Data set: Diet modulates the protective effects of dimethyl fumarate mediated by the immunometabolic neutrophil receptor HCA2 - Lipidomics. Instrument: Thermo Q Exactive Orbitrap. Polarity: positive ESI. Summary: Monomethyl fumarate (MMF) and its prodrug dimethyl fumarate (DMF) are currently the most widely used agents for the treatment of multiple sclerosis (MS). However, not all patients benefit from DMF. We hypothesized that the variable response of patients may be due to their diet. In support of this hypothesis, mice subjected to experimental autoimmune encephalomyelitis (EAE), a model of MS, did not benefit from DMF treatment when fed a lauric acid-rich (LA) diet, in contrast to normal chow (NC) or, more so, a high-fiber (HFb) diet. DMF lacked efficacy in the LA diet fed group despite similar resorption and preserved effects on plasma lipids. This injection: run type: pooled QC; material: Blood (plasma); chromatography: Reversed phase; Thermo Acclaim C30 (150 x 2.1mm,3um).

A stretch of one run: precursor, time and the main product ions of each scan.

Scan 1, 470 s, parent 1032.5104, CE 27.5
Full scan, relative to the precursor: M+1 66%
86.0966(257)  91.9521(662)  95.8923(172)  146.9823(355)  259.9046(158)  645.4880(999)  769.4776(423)  828.5449(491)

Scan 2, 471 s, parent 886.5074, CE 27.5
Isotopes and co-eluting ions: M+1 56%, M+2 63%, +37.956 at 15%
86.0967(280)  91.9503(658)  111.9654(146)  146.9822(266)  407.1374(143)  645.4879(999)  744.8455(149)

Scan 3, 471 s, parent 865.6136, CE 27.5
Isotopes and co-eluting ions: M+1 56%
85.9747(174)  91.9526(999)  184.0746(635)  485.7627(238)  820.7289(249)

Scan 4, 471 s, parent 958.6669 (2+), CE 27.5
133.0859(91)  152.0231(86)  159.0443(78)  171.1334(100)  309.2793(999)  310.2845(167)  385.5417(117)  813.6243(137)  976.8889(133)  1076.7882(148)  1344.9795(160)  1740.5133(163)

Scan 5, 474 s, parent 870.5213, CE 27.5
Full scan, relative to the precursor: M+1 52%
86.0968(371)  91.9527(395)  146.9825(498)  308.7047(82)  343.8634(117)  421.3864(108)  597.4886(163)  619.4698(999)  743.4547(282)  777.5349(102)  802.5316(233)

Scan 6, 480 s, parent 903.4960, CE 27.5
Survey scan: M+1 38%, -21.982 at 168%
91.9515(143)  286.9915(999)  903.4941(120)

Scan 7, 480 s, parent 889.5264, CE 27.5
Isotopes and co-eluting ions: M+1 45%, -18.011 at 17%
86.0967(288)  91.9505(864)  116.9387(104)  146.9823(879)  239.2227(119)  453.2448(134)  465.2393(128)  495.0910(109)  599.5031(180)  621.4879(999)  745.4780(572)  756.9424(125)  804.5464(237)  828.1099(125)

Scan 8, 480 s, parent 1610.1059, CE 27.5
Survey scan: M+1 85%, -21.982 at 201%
115.9067(153)  138.8028(216)  146.9817(380)  210.3794(206)  214.3460(227)  225.5350(242)  331.9959(255)  409.8772(280)  594.5757(290)  609.8864(314)  621.4906(999)  645.4915(724)  745.4805(317)  1037.3054(362)  1376.0142(415)  1393.5022(343)

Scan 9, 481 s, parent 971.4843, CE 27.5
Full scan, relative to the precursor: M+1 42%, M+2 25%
73.0812(103)  83.0492(98)  83.8978(102)  91.9470(202)  91.9531(532)  97.8693(98)  126.0036(105)  155.9428(110)  286.9910(999)  304.1597(104)  381.2820(104)  903.4946(357)  927.5518(137)

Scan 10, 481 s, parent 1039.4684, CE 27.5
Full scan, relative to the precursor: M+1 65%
91.9480(576)  91.9535(903)  197.0853(305)  220.7423(266)  286.9919(999)  343.9210(304)  424.0507(319)  534.0519(326)  574.9932(288)  903.4953(793)

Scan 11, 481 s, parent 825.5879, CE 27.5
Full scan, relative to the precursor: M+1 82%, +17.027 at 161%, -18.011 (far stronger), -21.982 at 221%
65.9313(164)  91.9501(999)  114.9705(151)  184.0735(501)  281.0516(175)  326.9988(209)  642.5222(520)

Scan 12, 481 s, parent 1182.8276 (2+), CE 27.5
217.4445(483)  284.3693(491)  621.4874(999)  719.4634(777)  745.4803(649)  746.4787(690)  804.5582(879)  1277.1752(733)  2051.4893(804)

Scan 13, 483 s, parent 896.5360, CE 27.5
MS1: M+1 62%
86.0966(225)  91.9477(136)  91.9539(238)  146.9821(361)  203.9936(75)  298.0889(85)  585.3077(88)  645.4865(999)  769.4720(253)

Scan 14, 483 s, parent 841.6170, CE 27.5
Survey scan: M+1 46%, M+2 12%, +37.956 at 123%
76.9086(218)  91.9514(899)  171.1197(233)  184.0739(999)  508.8941(249)  520.2633(207)

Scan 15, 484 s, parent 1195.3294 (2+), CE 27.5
165.8314(73)  278.8878(105)  319.1115(96)  375.5899(97)  385.9060(96)  469.8571(109)  481.7826(119)  621.4885(999)  622.4906(390)  745.4830(478)  746.4861(132)  804.5540(587)  1115.2545(118)

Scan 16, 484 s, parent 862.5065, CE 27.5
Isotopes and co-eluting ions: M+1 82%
86.0969(256)  91.9484(339)  91.9544(277)  136.9478(154)  146.9823(974)  274.2890(202)  420.2917(154)  599.5072(333)  603.6962(186)  621.4892(999)  745.4781(548)  804.5490(213)

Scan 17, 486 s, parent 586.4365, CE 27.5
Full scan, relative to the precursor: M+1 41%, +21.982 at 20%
91.9535(46)  418.2511(202)  474.3151(999)  530.3776(304)  586.4355(41)

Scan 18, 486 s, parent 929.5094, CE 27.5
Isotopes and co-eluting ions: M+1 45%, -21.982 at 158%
91.9534(145)  268.9821(48)  286.9909(999)  287.2889(41)  403.0590(47)  929.5159(174)

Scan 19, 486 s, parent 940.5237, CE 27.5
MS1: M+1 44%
69.0540(87)  78.0247(63)  86.0970(259)  91.9523(354)  146.9822(736)  278.9843(88)  335.7619(82)  511.1026(86)  521.2463(88)  580.6696(85)  599.5115(168)  621.4873(999)  745.4785(222)  804.5489(224)

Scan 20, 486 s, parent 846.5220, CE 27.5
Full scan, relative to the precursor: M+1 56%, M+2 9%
61.9578(114)  69.9193(104)  70.0941(108)  71.0638(111)  86.0969(350)  91.9494(359)  91.9546(224)  146.9822(999)  169.8132(108)  543.4114(133)  573.4919(127)  595.4709(821)  656.1837(141)  719.4611(430)  778.5330(216)

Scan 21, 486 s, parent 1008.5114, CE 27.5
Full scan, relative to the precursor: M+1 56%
86.0968(448)  88.9864(164)  91.9480(326)  91.9536(506)  146.9819(970)  149.8440(194)  211.0519(159)  304.8534(212)  378.1535(162)  599.4946(209)  621.4885(999)  745.4727(507)  804.5465(470)  812.2411(197)

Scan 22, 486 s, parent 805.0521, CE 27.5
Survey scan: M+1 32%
81.0702(48)  86.0967(358)  91.9497(61)  95.0859(45)  146.9822(999)  184.0738(82)  465.2391(49)  599.5055(129)  621.4879(413)  622.4907(137)  745.4781(51)

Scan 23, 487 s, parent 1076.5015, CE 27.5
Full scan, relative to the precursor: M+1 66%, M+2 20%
86.0967(335)  91.9488(354)  91.9538(332)  103.8958(175)  146.9821(468)  599.5043(235)  621.4865(999)  745.4740(408)  758.2077(249)  804.5464(479)  1003.0784(214)

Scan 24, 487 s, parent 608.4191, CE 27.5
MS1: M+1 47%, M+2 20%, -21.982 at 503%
53.9627(163)  53.9975(180)  64.0021(182)  69.0911(186)  91.9478(417)  91.9540(531)  104.1074(380)  142.8812(171)  157.0652(180)  167.0225(172)  181.0766(194)  184.0740(729)  376.9700(190)  553.4748(228)  608.4263(999)

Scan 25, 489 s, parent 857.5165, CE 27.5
86.0967(46)  184.0740(999)  185.0775(99)  283.0194(173)

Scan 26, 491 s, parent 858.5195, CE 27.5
86.0966(45)  91.9503(103)  146.9818(42)  184.0739(999)  185.0778(193)  186.0785(62)  283.0190(249)  284.0222(56)

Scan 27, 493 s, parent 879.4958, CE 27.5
68.9455(95)  86.0968(149)  91.9499(214)  91.9552(102)  94.0639(95)  146.9822(290)  180.8834(95)  286.9913(999)  387.0773(107)  389.8776(97)  408.2240(93)  443.9147(96)  522.7399(93)  549.8583(104)  696.5018(423)  754.5511(114)  879.4918(307)

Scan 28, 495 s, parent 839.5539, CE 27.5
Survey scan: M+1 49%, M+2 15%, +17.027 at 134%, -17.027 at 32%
87.0827(268)  91.9532(999)  106.0296(282)  189.8105(315)  191.2118(317)

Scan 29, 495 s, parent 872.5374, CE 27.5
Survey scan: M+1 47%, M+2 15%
86.0968(312)  91.9526(249)  146.9823(817)  161.2114(57)  234.2669(58)  283.1185(58)  397.7211(55)  599.5059(284)  621.4887(999)  699.2550(74)  745.4789(364)  804.5551(320)

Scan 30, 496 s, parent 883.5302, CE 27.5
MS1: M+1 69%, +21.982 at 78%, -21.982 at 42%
91.9501(259)  106.0055(48)  184.0739(541)  233.8552(59)  283.0198(999)  405.4991(57)  601.5173(123)  857.3237(66)  873.7017(71)

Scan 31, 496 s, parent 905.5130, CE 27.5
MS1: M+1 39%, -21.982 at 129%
91.9479(139)  91.9543(239)  94.0835(71)  209.9336(83)  286.9910(999)  362.0290(74)  905.5087(192)

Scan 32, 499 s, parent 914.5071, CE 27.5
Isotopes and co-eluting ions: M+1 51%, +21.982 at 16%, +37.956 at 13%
89.0603(438)  91.9492(866)  142.1480(238)  143.0678(271)  146.9828(999)  190.8784(253)  302.2657(254)  309.2814(480)  595.4706(939)  612.8182(339)  719.4579(557)

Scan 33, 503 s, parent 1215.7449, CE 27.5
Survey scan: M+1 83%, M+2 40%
91.9475(34)  91.9534(50)  135.0845(36)  145.9022(19)  230.2512(20)  281.0680(19)  464.2176(20)  1215.7520(999)

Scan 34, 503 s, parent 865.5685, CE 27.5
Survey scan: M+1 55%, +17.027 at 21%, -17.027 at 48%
79.8887(369)  90.9431(353)  91.9485(999)  91.9545(717)  123.8703(444)  130.1019(339)  177.9758(418)  184.0739(693)  363.8535(352)  604.9617(405)

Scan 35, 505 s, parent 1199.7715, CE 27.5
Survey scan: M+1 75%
91.9491(54)  203.1856(12)  205.7818(13)  219.1763(28)  422.8422(16)  496.6013(16)  921.5885(46)  1199.7773(999)

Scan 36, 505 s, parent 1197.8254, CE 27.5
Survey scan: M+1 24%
84.8784(141)  91.9475(237)  91.9534(364)  146.9817(181)  179.2141(159)  219.1755(571)  220.1790(321)  221.1819(151)  238.2956(152)  318.0216(160)  563.2261(422)  564.2338(999)  565.2344(987)  566.2319(279)  620.2950(336)  621.2951(459)  622.3015(241)  676.3541(287)  677.3580(513)  678.3594(251)  731.2962(198)  732.4177(280)  733.4214(553)  734.4301(197)  789.4857(234)  901.6074(173)  1052.6948(176)  1089.9304(214)

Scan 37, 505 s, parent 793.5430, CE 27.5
58.0785(42)  62.0540(45)  74.0533(48)  86.0966(340)  91.9499(150)  146.9819(419)  184.0741(60)  542.4932(999)  588.5093(76)  610.4886(68)  666.4854(718)  725.5568(133)

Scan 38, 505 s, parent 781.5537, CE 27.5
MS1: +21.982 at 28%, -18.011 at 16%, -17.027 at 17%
86.0967(53)  91.9482(42)  91.9545(77)  184.0739(999)  185.0773(103)  212.1052(111)

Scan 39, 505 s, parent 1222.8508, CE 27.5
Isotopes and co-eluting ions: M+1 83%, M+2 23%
86.0968(242)  91.0234(156)  91.9507(999)  164.8656(157)  383.8666(183)  402.0686(162)  645.4871(312)  646.4877(208)  879.2805(171)  1137.0917(195)  1158.8311(186)

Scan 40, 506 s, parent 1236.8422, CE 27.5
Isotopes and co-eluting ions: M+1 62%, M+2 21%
86.0969(265)  91.9479(612)  91.9540(999)  146.9830(332)  527.4156(364)  645.4850(645)
